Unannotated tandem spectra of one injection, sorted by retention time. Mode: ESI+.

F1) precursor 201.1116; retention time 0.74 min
101.113 -- 4 | 111.096 -- 30 | 129.103 -- 100 | 145.143 -- 1 | 147.066 -- 8 | 153.158 -- 2 | 155.085 -- 3 | 157.035 -- 2 | 159.125 -- 1 | 165.095 -- 2 | 169.023 -- 16 | 170.978 -- 1 | 173.081 -- 5 | 183.084 -- 98 | 187.024 -- 1

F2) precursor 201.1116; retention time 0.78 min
101.103 -- 4 | 111.107 -- 29 | 129.102 -- 100 | 141.129 -- 1 | 145.186 -- 1 | 147.102 -- 7 | 153.118 -- 2 | 155.021 -- 3 | 156.989 -- 2 | 159.162 -- 1 | 165.180 -- 2 | 169.030 -- 17 | 173.116 -- 3 | 183.080 -- 100

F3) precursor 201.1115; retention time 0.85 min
101.102 -- 4 | 111.075 -- 31 | 129.101 -- 100 | 147.089 -- 7 | 153.151 -- 2 | 155.126 -- 3 | 157.023 -- 2 | 165.165 -- 3 | 169.026 -- 13 | 173.094 -- 4 | 183.111 -- 100

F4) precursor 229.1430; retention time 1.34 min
83.099 -- 5 | 111.098 -- 6 | 129.104 -- 43 | 141.122 -- 5 | 147.061 -- 51 | 183.137 -- 2 | 185.100 -- 1 | 193.127 -- 12 | 196.981 -- 2 | 201.111 -- 1 | 211.138 -- 100

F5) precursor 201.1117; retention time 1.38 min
101.097 -- 4 | 111.073 -- 30 | 129.074 -- 93 | 147.029 -- 7 | 153.055 -- 2 | 154.992 -- 3 | 157.016 -- 3 | 159.069 -- 1 | 165.171 -- 3 | 169.000 -- 12 | 172.987 -- 3 | 183.062 -- 100

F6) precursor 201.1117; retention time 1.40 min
101.097 -- 4 | 111.101 -- 27 | 129.108 -- 100 | 147.068 -- 6 | 153.145 -- 2 | 155.080 -- 3 | 157.049 -- 2 | 159.097 -- 1 | 165.080 -- 3 | 169.025 -- 10 | 173.178 -- 3 | 183.060 -- 94

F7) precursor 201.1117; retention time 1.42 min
101.081 -- 4 | 111.092 -- 31 | 129.079 -- 99 | 145.117 -- 1 | 147.089 -- 7 | 153.091 -- 2 | 155.006 -- 4 | 157.073 -- 2 | 159.177 -- 1 | 165.107 -- 2 | 169.002 -- 12 | 171.195 -- 1 | 173.049 -- 3 | 183.090 -- 100

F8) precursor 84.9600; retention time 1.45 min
55.074 -- 3 | 57.011 -- 100 | 70.039 -- 5 | 71.023 -- 2 | 72.940 -- 3

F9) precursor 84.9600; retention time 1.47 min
55.043 -- 68 | 59.081 -- 38 | 67.048 -- 100 | 71.095 -- 21

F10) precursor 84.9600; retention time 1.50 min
55.110 -- 33 | 57.157 -- 100 | 58.134 -- 8 | 67.109 -- 35 | 71.069 -- 7 | 73.178 -- 4

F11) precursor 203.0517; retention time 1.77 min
81.008 -- 2 | 83.021 -- 17 | 91.091 -- 2 | 113.129 -- 9 | 143.103 -- 100 | 147.084 -- 1 | 159.199 -- 5 | 166.992 -- 4 | 171.112 -- 4 | 175.137 -- 2 | 185.160 -- 28

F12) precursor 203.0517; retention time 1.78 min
80.947 -- 7 | 82.955 -- 16 | 113.105 -- 5 | 129.115 -- 22 | 134.949 -- 1 | 143.011 -- 100 | 144.064 -- 1 | 160.128 -- 2 | 185.156 -- 17

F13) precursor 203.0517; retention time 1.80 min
72.000 -- 3 | 83.102 -- 7 | 113.094 -- 10 | 143.168 -- 100 | 146.063 -- 1 | 150.027 -- 2 | 167.041 -- 1 | 171.050 -- 1 | 185.072 -- 16

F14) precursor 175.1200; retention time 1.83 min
60.042 -- 60 | 70.041 -- 11 | 72.072 -- 4 | 112.129 -- 8 | 113.104 -- 2 | 114.119 -- 5 | 115.095 -- 3 | 116.096 -- 69 | 129.055 -- 1 | 130.120 -- 52 | 133.145 -- 1 | 140.097 -- 3 | 157.096 -- 65 | 158.051 -- 100

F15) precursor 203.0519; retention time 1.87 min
81.034 -- 2 | 113.144 -- 10 | 130.008 -- 5 | 132.063 -- 7 | 143.033 -- 97 | 160.182 -- 3 | 172.994 -- 10 | 175.093 -- 5 | 185.188 -- 100

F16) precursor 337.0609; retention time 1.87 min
132.038 -- 7 | 138.084 -- 7 | 146.033 -- 5 | 160.056 -- 4 | 175.064 -- 23 | 178.038 -- 4 | 187.085 -- 1 | 189.056 -- 2 | 190.055 -- 1 | 191.161 -- 1 | 203.097 -- 100 | 204.022 -- 67 | 205.057 -- 2 | 213.091 -- 3 | 217.078 -- 62 | 221.089 -- 11 | 229.102 -- 1 | 233.072 -- 20 | 235.091 -- 3 | 247.089 -- 95 | 249.182 -- 1 | 261.131 -- 1 | 275.109 -- 7 | 277.049 -- 3 | 278.193 -- 2 | 279.112 -- 60 | 291.109 -- 16 | 293.134 -- 11 | 319.156 -- 2

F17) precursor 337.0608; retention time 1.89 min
132.033 -- 7 | 138.133 -- 6 | 146.070 -- 4 | 160.083 -- 3 | 175.061 -- 22 | 178.051 -- 4 | 189.072 -- 2 | 190.096 -- 1 | 203.102 -- 100 | 204.023 -- 68 | 205.060 -- 1 | 213.091 -- 3 | 217.084 -- 64 | 221.109 -- 11 | 229.105 -- 2 | 231.183 -- 2 | 233.107 -- 20 | 235.089 -- 4 | 247.096 -- 92 | 249.130 -- 1 | 261.111 -- 2 | 275.112 -- 6 | 277.091 -- 3 | 278.116 -- 2 | 279.123 -- 59 | 291.117 -- 15 | 293.123 -- 12 | 319.067 -- 2

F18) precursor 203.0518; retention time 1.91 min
105.011 -- 3 | 113.113 -- 17 | 116.137 -- 8 | 130.097 -- 6 | 143.016 -- 100 | 146.022 -- 6 | 157.025 -- 9 | 158.178 -- 36 | 160.090 -- 6 | 170.155 -- 4 | 171.041 -- 3 | 174.843 -- 3 | 185.065 -- 42

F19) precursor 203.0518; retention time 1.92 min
81.087 -- 2 | 104.999 -- 1 | 112.097 -- 4 | 112.988 -- 2 | 116.149 -- 63 | 133.133 -- 10 | 140.087 -- 4 | 143.076 -- 35 | 145.931 -- 4 | 158.116 -- 100 | 159.153 -- 4 | 160.174 -- 6 | 172.142 -- 22 | 175.101 -- 5 | 185.069 -- 23

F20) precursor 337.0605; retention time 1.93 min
132.033 -- 7 | 138.099 -- 7 | 146.048 -- 5 | 160.074 -- 4 | 175.054 -- 21 | 178.090 -- 4 | 189.072 -- 2 | 190.092 -- 1 | 203.076 -- 100 | 204.003 -- 69 | 204.978 -- 2 | 213.085 -- 2 | 217.066 -- 61 | 218.016 -- 1 | 221.077 -- 10 | 229.083 -- 2 | 231.157 -- 1 | 233.074 -- 19 | 235.052 -- 3 | 247.093 -- 90 | 248.139 -- 1 | 249.121 -- 1 | 261.165 -- 2 | 275.094 -- 6 | 277.079 -- 3 | 278.085 -- 2 | 279.114 -- 61 | 280.026 -- 1 | 291.079 -- 13 | 293.145 -- 11 | 319.114 -- 2

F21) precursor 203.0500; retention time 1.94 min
82.969 -- 1 | 90.087 -- 1 | 113.153 -- 4 | 130.045 -- 1 | 141.089 -- 2 | 143.080 -- 17 | 157.062 -- 3 | 158.160 -- 88 | 159.098 -- 7 | 159.930 -- 1 | 172.120 -- 100 | 175.137 -- 4 | 185.175 -- 16

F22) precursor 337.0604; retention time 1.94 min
132.054 -- 7 | 138.094 -- 7 | 146.040 -- 5 | 160.060 -- 4 | 174.054 -- 1 | 175.080 -- 24 | 178.020 -- 4 | 189.159 -- 2 | 190.060 -- 1 | 203.087 -- 100 | 204.017 -- 70 | 205.059 -- 2 | 213.067 -- 3 | 217.069 -- 63 | 217.980 -- 1 | 221.079 -- 12 | 229.067 -- 1 | 231.217 -- 1 | 233.080 -- 20 | 235.106 -- 3 | 247.097 -- 89 | 248.113 -- 2 | 261.183 -- 2 | 275.132 -- 7 | 277.132 -- 3 | 278.146 -- 3 | 279.114 -- 62 | 280.196 -- 1 | 291.113 -- 14 | 293.134 -- 12 | 319.121 -- 3

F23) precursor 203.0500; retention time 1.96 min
88.071 -- 29 | 113.103 -- 2 | 130.163 -- 2 | 133.102 -- 34 | 142.985 -- 9 | 144.050 -- 3 | 146.083 -- 2 | 158.086 -- 51 | 159.101 -- 2 | 160.039 -- 1 | 172.122 -- 100 | 175.077 -- 3 | 185.114 -- 16 | 186.171 -- 3 | 188.064 -- 1

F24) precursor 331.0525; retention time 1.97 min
207.123 -- 2 | 225.084 -- 15 | 243.126 -- 1 | 251.216 -- 3 | 269.106 -- 31 | 269.734 -- 2 | 271.123 -- 3 | 273.120 -- 1 | 287.130 -- 100

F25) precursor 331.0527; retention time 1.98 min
207.080 -- 1 | 225.112 -- 12 | 251.301 -- 1 | 269.104 -- 27 | 271.144 -- 4 | 287.140 -- 100 | 288.225 -- 1

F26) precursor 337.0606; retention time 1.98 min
132.148 -- 9 | 138.125 -- 9 | 146.083 -- 4 | 160.136 -- 3 | 175.089 -- 25 | 178.070 -- 4 | 189.174 -- 2 | 190.067 -- 2 | 203.132 -- 99 | 204.067 -- 76 | 205.060 -- 2 | 213.174 -- 3 | 217.111 -- 67 | 218.073 -- 1 | 221.112 -- 14 | 229.170 -- 1 | 231.159 -- 2 | 233.135 -- 18 | 235.116 -- 4 | 247.135 -- 100 | 248.246 -- 2 | 249.246 -- 1 | 261.198 -- 2 | 275.164 -- 6 | 277.176 -- 3 | 278.215 -- 3 | 279.149 -- 67 | 280.219 -- 2 | 291.155 -- 16 | 292.250 -- 1 | 293.170 -- 12 | 319.206 -- 3

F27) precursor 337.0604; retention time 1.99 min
132.055 -- 7 | 138.082 -- 8 | 146.009 -- 4 | 160.157 -- 3 | 175.051 -- 22 | 178.025 -- 5 | 189.156 -- 2 | 190.053 -- 1 | 191.086 -- 1 | 203.079 -- 100 | 204.020 -- 68 | 205.039 -- 2 | 213.147 -- 3 | 217.086 -- 59 | 218.097 -- 1 | 221.072 -- 11 | 229.156 -- 1 | 233.105 -- 18 | 235.116 -- 3 | 247.114 -- 91 | 248.056 -- 3 | 249.177 -- 1 | 261.132 -- 2 | 275.091 -- 7 | 277.060 -- 2 | 278.299 -- 2 | 279.122 -- 64 | 280.160 -- 2 | 291.112 -- 13 | 293.165 -- 11 | 319.222 -- 3

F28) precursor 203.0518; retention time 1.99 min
83.025 -- 1 | 100.061 -- 20 | 115.084 -- 25 | 116.102 -- 58 | 116.940 -- 2 | 125.134 -- 12 | 128.153 -- 1 | 133.155 -- 48 | 141.073 -- 2 | 143.017 -- 30 | 144.097 -- 2 | 158.123 -- 57 | 159.038 -- 2 | 172.111 -- 100 | 175.073 -- 11 | 185.194 -- 38 | 186.156 -- 6 | 186.905 -- 1 | 188.186 -- 1

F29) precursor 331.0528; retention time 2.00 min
197.961 -- 1 | 207.140 -- 2 | 225.090 -- 11 | 227.117 -- 1 | 243.177 -- 1 | 251.153 -- 2 | 269.104 -- 26 | 271.117 -- 3 | 273.057 -- 1 | 287.168 -- 100

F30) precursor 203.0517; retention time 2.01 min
72.101 -- 2 | 83.039 -- 2 | 100.080 -- 25 | 113.123 -- 3 | 115.096 -- 17 | 126.137 -- 31 | 127.130 -- 1 | 130.051 -- 5 | 130.921 -- 2 | 132.139 -- 1 | 133.176 -- 49 | 143.033 -- 38 | 145.830 -- 3 | 156.178 -- 3 | 157.009 -- 2 | 158.168 -- 44 | 161.091 -- 2 | 172.184 -- 100 | 173.084 -- 3 | 185.125 -- 56 | 186.152 -- 4

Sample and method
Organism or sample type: Homo sapiens
Instrument: LTQ Orbitrap Velos (Thermo Scientific)
Material: maternal plasma
Title: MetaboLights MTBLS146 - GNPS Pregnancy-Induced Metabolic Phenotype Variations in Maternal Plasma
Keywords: Homo sapiens
